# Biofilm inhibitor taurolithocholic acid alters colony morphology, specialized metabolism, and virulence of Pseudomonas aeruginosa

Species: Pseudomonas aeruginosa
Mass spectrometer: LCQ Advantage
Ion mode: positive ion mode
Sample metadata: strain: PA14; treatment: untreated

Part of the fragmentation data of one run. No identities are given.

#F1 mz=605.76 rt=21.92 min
369.49=4%
418.63=6%
426.03=9%
493.24=30%
549.29=100%
550.30=4%
595.00=4%
605.75=14%

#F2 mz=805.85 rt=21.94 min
237.71=5%
351.12=8%
413.14=100%
414.07=67%
414.96=20%
429.74=4%
440.63=6%
473.25=7%
562.22=10%
609.26=5%
656.82=11%
676.91=8%
685.15=14%
696.14=6%
709.28=9%
769.84=8%
781.24=4%
806.17=29%

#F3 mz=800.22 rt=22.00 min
395.71=18%
506.36=15%
575.04=40%
624.78=36%
643.07=42%
684.39=44%
709.85=53%
715.06=20%
726.17=44%
730.38=30%
737.31=47%
743.35=39%
753.62=18%
776.51=43%
800.14=100%

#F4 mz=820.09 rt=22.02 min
234.83=22%
428.68=100%
430.03=16%
445.56=19%
506.16=29%
581.18=20%
623.92=33%
654.02=16%
672.46=18%
685.29=62%
685.93=18%
739.25=14%
776.02=14%
788.06=15%
792.11=41%
797.59=46%
804.84=15%
820.40=73%

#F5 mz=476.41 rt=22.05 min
334.45=28%
335.53=50%
349.75=27%
351.97=49%
353.47=100%
354.53=18%
363.78=50%
365.31=17%
366.38=19%
367.35=67%
378.09=23%
378.94=20%
379.99=20%
380.96=71%
394.30=74%
395.48=61%
417.84=21%
425.46=28%

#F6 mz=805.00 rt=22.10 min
412.94=100%
413.97=89%
805.16=13%

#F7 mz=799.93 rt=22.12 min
426.33=17%
552.51=16%
629.82=47%
671.52=28%
672.13=6%
673.82=31%
686.37=44%
699.81=18%
726.68=25%
738.62=46%
753.15=47%
754.03=23%
759.26=48%
767.65=47%
770.29=32%
777.15=45%
786.88=23%
799.89=100%

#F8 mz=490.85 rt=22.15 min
162.76=6%
257.41=6%
266.54=47%
297.95=3%
321.17=13%
361.56=7%
378.46=100%
379.16=3%
409.23=8%
410.30=25%
417.15=11%
426.36=15%
445.02=8%
446.19=6%
482.68=4%
491.01=7%

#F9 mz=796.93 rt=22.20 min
368.77=10%
417.49=15%
502.15=15%
631.94=40%
652.99=12%
675.99=12%
683.65=16%
732.13=5%
760.15=39%
761.12=14%
778.33=23%
797.08=100%

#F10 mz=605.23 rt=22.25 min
369.53=7%
409.83=5%
425.69=24%
436.99=4%
492.99=54%
549.06=100%
549.79=10%
594.85=27%
605.13=20%

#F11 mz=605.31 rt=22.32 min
306.45=4%
369.54=3%
425.59=16%
492.98=38%
493.63=4%
549.13=100%
594.91=12%
605.09=20%

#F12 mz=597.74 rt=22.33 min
242.42=4%
298.61=6%
305.54=11%
354.51=15%
361.76=19%
410.64=11%
417.52=35%
418.17=9%
466.82=5%
484.78=11%
485.45=14%
498.36=5%
541.24=100%
542.19=4%
578.95=11%
580.09=3%

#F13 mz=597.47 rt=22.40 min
242.38=9%
249.79=10%
298.52=12%
305.69=32%
354.51=19%
361.68=38%
386.40=7%
410.19=18%
417.44=30%
418.11=7%
466.22=6%
466.95=9%
480.75=10%
485.16=29%
498.25=8%
541.26=100%
578.96=24%
579.97=6%

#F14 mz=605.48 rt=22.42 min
409.88=4%
425.65=33%
493.11=39%
549.22=100%
594.91=15%
595.97=3%
605.14=33%

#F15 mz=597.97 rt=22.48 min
249.69=8%
298.77=5%
305.71=10%
354.14=4%
354.96=13%
361.55=20%
362.21=9%
401.92=4%
410.27=9%
416.96=3%
417.84=36%
466.82=3%
484.99=19%
485.59=10%
498.09=4%
541.34=100%
578.95=9%
579.81=3%

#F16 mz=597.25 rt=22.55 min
186.44=7%
193.63=7%
298.23=14%
305.60=26%
354.54=35%
361.49=21%
386.33=9%
410.72=9%
417.84=36%
466.68=15%
480.52=8%
484.95=33%
497.55=6%
498.41=8%
541.18=100%
578.86=39%
580.00=8%
597.28=6%

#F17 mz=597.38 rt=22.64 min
242.51=7%
249.73=15%
298.65=25%
305.55=28%
306.20=10%
354.39=18%
355.08=8%
361.56=28%
386.21=10%
410.48=13%
417.53=30%
418.18=13%
466.88=7%
484.99=43%
498.48=18%
541.23=100%
578.90=30%
579.98=7%

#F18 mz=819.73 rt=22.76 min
337.85=34%
464.79=10%
623.13=16%
656.55=34%
706.15=8%
779.68=20%
802.18=39%
803.23=9%
820.06=100%

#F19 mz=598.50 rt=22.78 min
250.15=7%
298.57=10%
299.50=5%
306.46=7%
354.43=8%
355.32=8%
361.45=7%
362.23=24%
410.61=12%
418.12=33%
485.35=16%
486.08=16%
541.51=100%
542.17=48%
578.93=9%
579.90=7%
580.96=5%
595.78=5%

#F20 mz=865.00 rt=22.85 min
316.80=6%
334.55=24%
348.32=15%
352.06=23%
367.45=6%
380.48=6%
474.84=99%
483.23=5%
485.53=12%
487.32=15%
489.30=12%
491.59=21%
492.30=31%
504.95=16%
506.20=100%
797.84=10%
829.09=5%
865.02=69%

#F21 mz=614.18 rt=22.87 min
265.10=99%
371.52=32%
390.78=16%
406.02=28%
417.74=17%
418.50=100%
432.23=21%
433.24=37%
476.86=15%
501.83=30%
517.74=18%
549.53=29%
557.03=36%
558.31=12%
568.83=88%
610.77=78%
611.90=15%
613.83=95%

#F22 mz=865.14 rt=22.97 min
316.83=4%
334.50=14%
348.67=7%
351.95=9%
362.70=4%
366.41=7%
394.46=4%
474.88=69%
483.96=4%
488.69=4%
489.46=4%
490.65=8%
491.72=24%
492.40=17%
504.04=5%
505.39=11%
506.28=100%
865.03=87%

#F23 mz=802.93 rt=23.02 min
608.34=10%
621.92=100%
633.94=3%
675.17=8%
729.16=9%
731.69=4%
739.08=10%
752.79=4%
758.43=17%
761.10=19%
802.67=25%

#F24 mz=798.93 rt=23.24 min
367.24=20%
426.88=16%
555.81=36%
568.05=35%
574.64=58%
641.41=9%
671.61=52%
713.59=36%
776.10=100%
784.68=39%
791.42=34%

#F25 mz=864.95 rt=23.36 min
308.25=5%
334.51=20%
349.35=7%
352.26=13%
362.82=8%
394.72=8%
474.90=82%
485.95=7%
487.43=8%
489.59=7%
490.60=10%
491.39=24%
492.39=32%
505.37=52%
506.38=100%
848.74=5%
864.67=52%
865.31=16%

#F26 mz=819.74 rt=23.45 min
274.68=17%
442.80=17%
479.95=18%
492.83=6%
494.81=3%
577.23=17%
637.62=27%
697.95=7%
707.26=66%
730.56=11%
747.09=22%
782.75=12%
804.78=30%
810.40=100%
815.71=8%
819.93=20%

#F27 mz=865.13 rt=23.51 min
316.82=6%
334.51=16%
348.57=7%
352.30=9%
365.66=4%
378.92=3%
379.90=4%
474.89=72%
485.31=3%
490.51=7%
491.32=13%
492.12=43%
503.92=8%
504.92=12%
505.63=18%
506.35=75%
707.16=3%
865.03=100%

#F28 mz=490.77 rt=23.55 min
266.65=76%
280.31=23%
283.26=4%
369.47=7%
377.58=13%
378.68=100%
395.98=3%
401.88=3%
410.06=29%
417.05=8%
430.50=5%
432.04=4%
458.69=3%
490.71=4%

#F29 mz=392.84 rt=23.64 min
148.84=100%
149.82=41%
150.92=3%
166.67=38%
167.71=19%
180.66=5%
258.87=5%
260.20=7%
260.81=14%
261.44=34%
278.18=5%
278.78=62%
279.68=93%
280.68=5%

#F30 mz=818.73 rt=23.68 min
298.65=35%
412.64=13%
429.55=9%
476.05=10%
540.20=11%
620.26=43%
674.64=100%
692.16=29%
750.56=29%
786.70=50%
800.15=23%
801.41=40%
818.56=84%
